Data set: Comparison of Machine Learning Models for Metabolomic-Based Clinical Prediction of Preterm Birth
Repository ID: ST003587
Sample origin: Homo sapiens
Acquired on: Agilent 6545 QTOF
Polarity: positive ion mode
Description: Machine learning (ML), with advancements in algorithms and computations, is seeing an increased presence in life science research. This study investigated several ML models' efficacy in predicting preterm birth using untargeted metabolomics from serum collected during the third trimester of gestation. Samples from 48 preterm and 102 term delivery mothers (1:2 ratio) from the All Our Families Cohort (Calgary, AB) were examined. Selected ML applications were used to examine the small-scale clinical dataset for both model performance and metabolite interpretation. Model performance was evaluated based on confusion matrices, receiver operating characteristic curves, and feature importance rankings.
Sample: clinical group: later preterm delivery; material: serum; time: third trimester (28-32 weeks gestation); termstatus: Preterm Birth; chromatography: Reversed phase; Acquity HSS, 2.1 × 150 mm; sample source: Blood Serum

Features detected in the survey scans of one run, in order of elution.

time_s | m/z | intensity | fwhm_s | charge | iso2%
340 | 307.151 | 3.4e2 | 1 | - | -
341 | 186.221 | 9.3e2 | 4 | - | -
341 | 234.112 | 3.4e2 | 1 | - | -
341 | 235.130 | 2.9e2 | 3 | - | -
341 | 145.035 | 2.8e2 | 4 | - | -
341 | 142.122 | 3.8e2 | 4 | - | -
342 | 128.106 | 6.7e2 | 3 | - | -
342 | 239.162 | 6.3e2 | 7 | - | -
342 | 181.120 | 3.7e2 | 3 | - | -
343 | 199.094 | 6.4e2 | 5 | - | -
343 | 475.207 | 3.6e2 | 2 | - | -
343 | 291.118 | 3.4e2 | 4 | - | -
344 | 493.297 | 1.5e3 | 7 | 1 | -
344 | 88.932 | 3.9e2 | 8 | - | -
344 | 325.160 | 3.0e2 | 5 | - | -
344 | 207.159 | 1.0e3 | 3 | - | -
344 | 333.144 | 6.0e2 | 4 | - | -
344 | 145.035 | 3.2e2 | 5 | - | -
344 | 285.130 | 2.8e2 | 2 | - | -
344 | 91.006 | 4.0e2 | 7 | - | -
345 | 205.083 | 5.3e2 | 10 | - | -
345 | 219.099 | 3.1e2 | 3 | - | -
345 | 247.153 | 2.7e2 | 2 | - | -
345 | 312.217 | 7.2e2 | 3 | - | -
345 | 158.002 | 4.2e2 | 11 | - | -
345 | 307.150 | 3.6e2 | 3 | - | -
345 | 104.008 | 3.5e2 | 10 | - | -
346 | 250.141 | 4.0e2 | 4 | - | -
346 | 253.141 | 8.0e2 | 7 | - | -
346 | 263.184 | 4.4e2 | 3 | - | -
346 | 227.164 | 4.0e2 | 2 | - | -
346 | 135.117 | 3.8e2 | 3 | - | -
347 | 90.507 | 1.5e3 | 201 | - | -
347 | 153.127 | 7.3e2 | 3 | - | -
347 | 151.070 | 7.1e2 | 4 | - | -
347 | 115.963 | 5.3e2 | 131 | - | -
347 | 70.013 | 4.0e2 | 7 | - | -
347 | 463.250 | 3.6e2 | 7 | - | -
347 | 98.984 | 9.9e2 | 4 | - | -
348 | 210.111 | 8.1e2 | 3 | - | -
